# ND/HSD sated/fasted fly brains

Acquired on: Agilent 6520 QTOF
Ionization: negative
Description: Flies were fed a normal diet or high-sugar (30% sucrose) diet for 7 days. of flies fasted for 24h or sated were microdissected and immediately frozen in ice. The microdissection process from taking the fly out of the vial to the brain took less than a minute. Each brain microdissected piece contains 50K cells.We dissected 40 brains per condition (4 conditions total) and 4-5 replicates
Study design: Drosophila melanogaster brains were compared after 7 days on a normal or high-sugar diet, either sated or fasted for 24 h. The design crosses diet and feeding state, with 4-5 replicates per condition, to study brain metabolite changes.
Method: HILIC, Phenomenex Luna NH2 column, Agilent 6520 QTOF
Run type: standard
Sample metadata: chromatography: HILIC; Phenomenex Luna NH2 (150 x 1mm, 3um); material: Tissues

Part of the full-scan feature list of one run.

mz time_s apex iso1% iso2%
429.030 1365 1.7e3 - -
763.926 1365 1.4e3 53 -
439.875 1365 1.3e3 - -
362.048 1365 1.1e3 - -
511.984 1365 1.0e3 - -
667.940 1365 1.0e3 - -
288.954 1365 7.5e2 - -
621.967 1366 1.8e3 34 -
606.973 1366 1.4e3 - -
328.044 1366 1.3e3 - -
875.031 1366 1.0e3 - -
330.903 1366 9.2e2 - -
290.967 1366 9.1e2 - -
477.843 1366 8.7e2 - -
444.984 1366 7.9e2 - -
236.910 1366 7.7e2 - -
891.004 1366 7.6e2 - -
739.928 1366 7.2e2 - -
409.008 1366 7.0e2 - -
642.939 1366 7.0e2 - -
167.023 1366 6.8e2 - -
745.917 1366 6.6e2 - -
637.942 1367 1.6e3 - -
469.984 1367 1.5e3 - -
603.955 1367 1.2e3 - -
719.917 1367 1.2e3 - -
684.951 1367 1.1e3 - -
738.929 1367 8.3e2 - -
643.946 1367 6.1e2 - -
134.047 1368 1.2e3 - -
444.916 1368 1.1e3 - -
619.933 1368 8.4e2 - -
584.972 1368 8.0e2 - -
329.036 1368 7.7e2 - -
150.937 1369 1.2e3 - -
661.954 1369 1.2e3 - -
543.963 1369 9.9e2 - -
545.948 1369 8.1e2 - -
739.935 1369 7.2e2 - -
519.849 1370 1.8e3 - -
641.939 1370 1.8e3 - -
558.063 1370 1.4e3 - -
378.985 1370 1.2e3 - -
390.867 1370 7.2e2 - -
528.994 1370 7.2e2 - -
559.940 1370 6.5e2 - -
683.796 1371 7.3e2 - -
283.264 1371 6.1e2 - -
380.906 1372 1.6e3 - -
431.834 1372 9.9e2 - -
1030.005 1372 8.7e2 - -
275.883 1372 7.2e2 - -
379.908 1372 6.8e2 - -
655.801 1373 8.4e2 - -
285.047 1373 7.4e2 - -
330.847 1373 7.3e2 - -
761.769 1373 6.4e2 - -
581.814 1373 6.4e2 - -
362.051 1374 1.5e3 - -
196.910 1374 1.1e3 - -
197.038 1374 9.1e2 - -
329.031 1374 6.9e2 - -
192.023 1374 6.7e2 - -
623.827 1374 6.4e2 - -
186.976 1375 1.5e3 - -
272.882 1375 1.3e3 - -
354.856 1375 1.2e3 - -
233.046 1375 8.7e2 - -
317.892 1375 7.5e2 - -
554.818 1375 7.2e2 - -
165.135 1375 7.2e2 - -
390.863 1375 6.6e2 - -
458.828 1376 1.5e3 - -
594.779 1376 1.4e3 - -
560.812 1376 9.0e2 - -
374.857 1376 8.8e2 - -
168.964 1376 7.0e2 - -
413.823 1377 1.5e3 - -
533.812 1378 1.5e3 - -
442.868 1378 1.0e3 - -
208.069 1378 8.3e2 - -
379.912 1378 7.7e2 - -
716.765 1378 6.1e2 - -
288.908 1379 1.6e3 - -
477.840 1379 1.2e3 - -
612.792 1379 8.3e2 - -
176.979 1379 8.2e2 - -
364.891 1379 7.9e2 - -
322.931 1381 1.5e3 - -
374.852 1381 8.5e2 - -
150.940 1383 1.3e3 - -
134.971 1383 9.5e2 - -
216.915 1383 7.7e2 - -
415.874 1384 1.6e3 - -
354.857 1384 1.3e3 - -
595.804 1384 6.5e2 - -
640.784 1385 8.7e2 - -
141.016 1385 8.2e2 - -
171.137 1385 6.6e2 - -
235.920 1385 6.1e2 - -
311.903 1386 1.7e3 - -
622.835 1386 1.1e3 - -
152.932 1386 8.7e2 - -
838.747 1386 6.9e2 - -
460.921 1387 1.6e3 - -
285.957 1387 1.0e3 - -
560.806 1387 9.7e2 - -
276.879 1387 7.8e2 - -
762.766 1387 6.3e2 - -
137.936 1388 1.4e3 - -
580.897 1388 1.3e3 - -
520.932 1388 1.3e3 - -
432.830 1388 1.1e3 34 -
562.886 1388 1.0e3 - -
138.979 1388 9.9e2 - -
542.920 1388 8.3e2 - -
615.873 1388 7.8e2 61 -
262.961 1388 7.8e2 - -
491.804 1388 7.4e2 - -
371.868 1389 1.6e3 - -
404.973 1389 1.4e3 - -
501.840 1389 1.2e3 - -
330.907 1389 1.1e3 - -
454.919 1389 1.1e3 - -
1002.914 1389 1.0e3 - -
252.923 1389 1.0e3 - -
366.989 1389 8.9e2 - -
522.967 1389 8.7e2 - -
554.905 1389 7.6e2 - -
285.049 1389 7.3e2 - -
701.803 1389 6.7e2 - -
189.970 1389 6.5e2 - -
288.954 1389 6.5e2 - -
96.971 1390 1.9e3 - -
404.976 1390 1.3e3 - -
229.011 1390 1.2e3 - -
254.959 1390 1.1e3 - -
168.988 1390 1.1e3 - -
324.942 1390 9.6e2 - -
674.831 1390 9.4e2 - -
464.942 1390 8.7e2 - -
248.975 1390 8.4e2 - -
282.967 1390 8.1e2 - -
543.957 1390 7.5e2 - -
152.929 1390 6.7e2 - -
761.775 1390 6.4e2 - -
319.891 1390 6.3e2 - -
614.871 1391 1.8e3 - -
246.967 1391 1.7e3 - -
259.021 1391 1.5e3 - -
484.919 1391 1.3e3 - -
241.012 1391 1.3e3 - -
581.958 1391 1.2e3 - -
285.045 1391 7.9e2 - -
377.955 1391 7.1e2 - -
658.875 1391 7.0e2 - -
289.030 1391 6.3e2 - -
490.802 1392 1.6e3 - -
700.802 1392 1.2e3 - -
207.979 1392 1.2e3 - -
438.947 1393 1.8e3 - -
516.923 1393 9.8e2 - -
655.794 1393 9.5e2 - -
295.888 1393 7.4e2 - -
864.737 1393 6.8e2 - -
176.931 1394 1.5e3 - -
416.872 1394 1.4e3 - -
353.858 1394 1.4e3 - -
699.800 1394 7.7e2 - -
374.850 1394 6.5e2 - -
59.015 1394 6.3e2 - -
358.879 1395 1.3e3 22 -
309.505 1395 9.1e2 - -
289.034 1395 8.6e2 - -
604.818 1396 7.1e2 - -
413.849 1397 1.3e3 - -
743.054 1397 6.3e2 - -
196.908 1398 1.4e3 - -
340.992 1398 1.3e3 - -
176.046 1398 1.1e3 - -
734.768 1399 1.0e3 - -
339.895 1399 1.0e3 - -
379.911 1399 9.5e2 - -
550.767 1399 9.5e2 - -
165.135 1399 7.6e2 - -
640.786 1399 7.6e2 - -
288.911 1400 1.5e3 - -
760.764 1401 1.0e3 - -
1030.014 1401 8.9e2 - -
198.955 1401 8.8e2 - -
212.916 1402 1.1e3 - -
719.124 1402 1.0e3 - -
339.897 1402 9.0e2 - -
983.995 1402 7.6e2 - -
594.776 1403 1.8e3 - -
330.909 1403 1.1e3 - -
272.883 1403 1.1e3 - -
554.815 1403 1.0e3 - -
491.807 1403 6.3e2 - -
596.816 1404 9.6e2 - -
